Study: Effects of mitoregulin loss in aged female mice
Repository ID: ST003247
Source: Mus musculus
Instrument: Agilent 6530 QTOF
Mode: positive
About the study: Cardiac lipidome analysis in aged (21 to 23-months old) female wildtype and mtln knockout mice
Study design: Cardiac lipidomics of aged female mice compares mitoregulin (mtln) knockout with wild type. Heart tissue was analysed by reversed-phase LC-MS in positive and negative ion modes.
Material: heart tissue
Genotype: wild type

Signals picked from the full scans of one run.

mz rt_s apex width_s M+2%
880.556 240 2.4e3 40 -
588.377 240 2.4e3 22 -
434.033 240 2.3e3 31 -
583.125 240 1.7e3 38 -
575.374 241 3.9e3 28 -
728.816 241 3.0e3 33 -
392.335 242 6.9e3 5 -
358.366 242 4.4e3 75 -
406.296 242 4.2e3 4 -
822.515 242 4.2e3 6 -
444.380 242 4.1e3 4 -
402.325 242 3.3e3 4 -
823.532 242 3.3e3 15 -
682.438 242 2.9e3 18 -
630.505 242 2.4e3 3 -
242.284 242 2.1e3 329 -
446.390 242 2.1e3 6 -
205.081 242 2.1e3 68 -
113.107 242 2.1e3 9 -
298.275 242 1.7e3 4 -
459.415 242 2.0e4 4 -
193.158 242 1.8e4 4 -
208.169 242 1.7e4 4 -
777.653 242 1.5e4 4 18
209.159 242 1.4e4 5 -
175.148 242 1.3e4 4 -
221.175 242 1.3e4 5 -
386.327 242 1.1e4 4 -
198.185 242 9.9e3 4 -
191.143 242 9.6e3 4 -
173.132 242 9.5e3 4 -
368.316 242 8.4e3 4 -
430.365 242 7.4e3 5 -
445.393 242 6.9e3 5 -
486.434 242 5.7e3 4 -
629.510 242 5.4e3 3 -
210.180 242 4.5e3 5 -
109.101 242 4.3e3 4 -
163.148 242 3.7e3 4 -
221.111 242 3.5e3 76 -
234.203 242 2.9e3 5 -
249.172 242 2.9e3 4 -
242.175 242 2.7e3 4 -
194.159 242 2.7e3 4 -
476.434 242 2.1e3 4 -
286.239 242 2.0e3 5 -
619.748 242 2.0e3 54 -
151.146 242 2.0e3 4 -
800.526 242 1.8e3 3 -
149.132 242 1.8e3 5 -
147.117 242 1.6e3 4 -
333.236 243 1.7e4 8 -
523.310 243 1.7e4 4 -
521.291 243 1.6e4 5 -
588.444 243 6.5e3 4 -
1065.161 243 4.9e3 8 -
602.462 243 3.2e3 5 -
485.325 243 3.2e3 4 -
549.353 243 3.0e3 48 -
714.385 243 1.7e3 4 -
501.341 243 1.7e3 4 -
710.779 244 1.8e4 8 -
466.425 244 1.6e4 5 9
711.114 244 1.2e4 8 -
533.337 244 7.8e3 8 -
533.086 244 6.9e3 6 -
441.789 244 2.5e3 38 -
495.330 244 2.0e3 6 -
490.373 244 1.6e3 4 -
262.149 244 2.1e3 4 -
555.505 244 1.8e3 4 -
1050.653 245 1.3e4 4 22
1072.637 245 6.8e3 4 25
738.429 245 5.9e3 4 -
767.831 245 2.6e3 21 -
724.411 245 2.2e3 3 -
815.175 245 1.8e3 40 -
687.319 246 1.6e4 4 8
609.275 246 1.6e4 4 -
553.212 246 1.5e4 4 -
665.335 246 9.9e3 4 -
981.474 246 5.3e3 4 -
967.457 246 5.0e3 4 -
764.442 246 4.6e3 4 -
995.492 246 2.1e3 3 -
780.471 246 1.9e3 4 -
704.296 246 1.8e3 3 -
889.544 246 1.6e3 3 -
256.227 247 1.5e4 4 -
465.315 247 1.4e4 6 13
272.223 247 5.8e3 4 -
254.212 247 5.0e3 4 -
384.319 247 3.2e3 6 -
486.450 247 2.2e4 4 -
384.323 247 3.3e3 6 -
384.784 247 2.8e3 5 -
487.311 247 2.4e3 3 -
483.239 247 2.3e3 4 -
488.303 247 2.2e3 4 -
547.619 247 1.8e3 30 -
611.386 248 1.7e3 36 -
326.304 249 4.9e3 4 -
527.476 249 2.8e3 5 -
525.498 249 1.7e3 4 -
459.415 249 2.3e4 5 6
485.434 249 2.2e4 12 -
208.169 249 1.9e4 5 -
193.158 249 1.7e4 5 -
209.159 249 1.7e4 4 -
777.654 249 1.6e4 4 13
362.303 249 1.2e4 6 -
173.132 249 1.0e4 5 -
191.142 249 1.0e4 4 -
181.158 249 8.1e3 4 -
163.147 249 7.0e3 4 -
249.170 249 6.4e3 6 -
368.319 249 6.1e3 3 -
340.320 249 5.4e3 4 -
417.368 249 3.8e3 6 -
210.172 249 3.6e3 4 -
641.862 249 3.5e3 4 -
392.331 249 3.4e3 4 -
192.147 249 3.0e3 4 -
1466.887 249 2.8e3 5 64
546.363 249 2.8e3 11 -
242.177 249 2.7e3 4 -
295.176 249 2.7e3 6 -
107.084 249 2.6e3 6 -
194.157 249 2.6e3 4 -
642.864 249 2.6e3 3 -
147.117 249 2.0e3 5 -
423.291 249 1.9e3 6 -
800.525 249 1.8e3 5 -
237.151 249 1.8e3 6 -
594.370 249 1.7e3 11 -
286.239 249 1.7e3 3 -
341.318 249 1.6e3 4 -
198.185 250 1.8e4 4 -
270.242 250 1.6e4 5 -
266.171 250 1.3e4 6 -
175.147 250 1.1e4 5 -
489.637 250 1.0e4 6 -
386.326 250 1.0e4 4 -
222.180 250 9.6e3 6 -
220.167 250 7.0e3 6 -
584.450 250 5.7e3 5 -
234.204 250 4.3e3 6 -
294.168 250 4.1e3 5 -
109.101 250 3.9e3 5 -
635.489 250 2.2e3 6 -
240.152 250 2.0e3 92 -
628.473 250 1.9e3 5 -
111.081 250 1.7e3 4 -
151.144 250 1.7e3 6 -
399.310 251 2.3e4 4 -
377.262 251 1.3e4 8 9
626.457 251 4.6e3 4 -
500.429 251 3.6e3 4 -
350.305 251 3.2e3 6 -
806.607 251 3.1e3 4 -
444.376 251 3.0e3 6 -
157.049 251 2.8e3 4 -
719.629 251 2.8e3 4 -
617.912 251 1.9e3 26 -
421.195 252 6.7e3 4 -
944.596 252 2.8e3 6 -
119.088 252 2.4e3 58 -
214.179 252 2.2e3 9 -
556.422 252 2.0e3 5 -
557.418 252 1.6e3 4 -
630.068 252 5.5e3 5 -
363.256 252 3.1e3 9 -
798.581 252 2.2e3 8 -
687.449 252 1.6e3 27 -
938.577 253 1.7e3 6 -
531.275 254 1.4e4 5 -
328.321 254 8.5e3 5 -
618.385 254 4.8e3 5 -
384.774 254 2.7e3 26 -
620.400 254 1.8e3 9 -
505.335 254 1.8e3 21 -
334.310 254 1.3e4 9 -
632.388 254 3.1e3 6 -
695.557 254 2.4e3 6 -
434.281 254 2.2e3 5 -
682.768 254 2.0e3 20 -
553.254 254 1.8e3 4 -
410.400 255 1.7e4 4 -
225.132 255 2.0e3 15 -
385.261 255 2.0e3 7 -
481.314 255 1.9e3 9 -
960.112 255 1.8e3 15 -
348.285 255 1.7e3 9 -
640.407 256 5.4e3 15 -
261.133 256 3.7e3 15 -
303.129 256 3.4e3 11 -
552.402 256 3.0e3 6 -
481.063 256 1.8e3 11 -
486.420 257 6.7e3 4 -
416.340 257 4.6e3 6 -
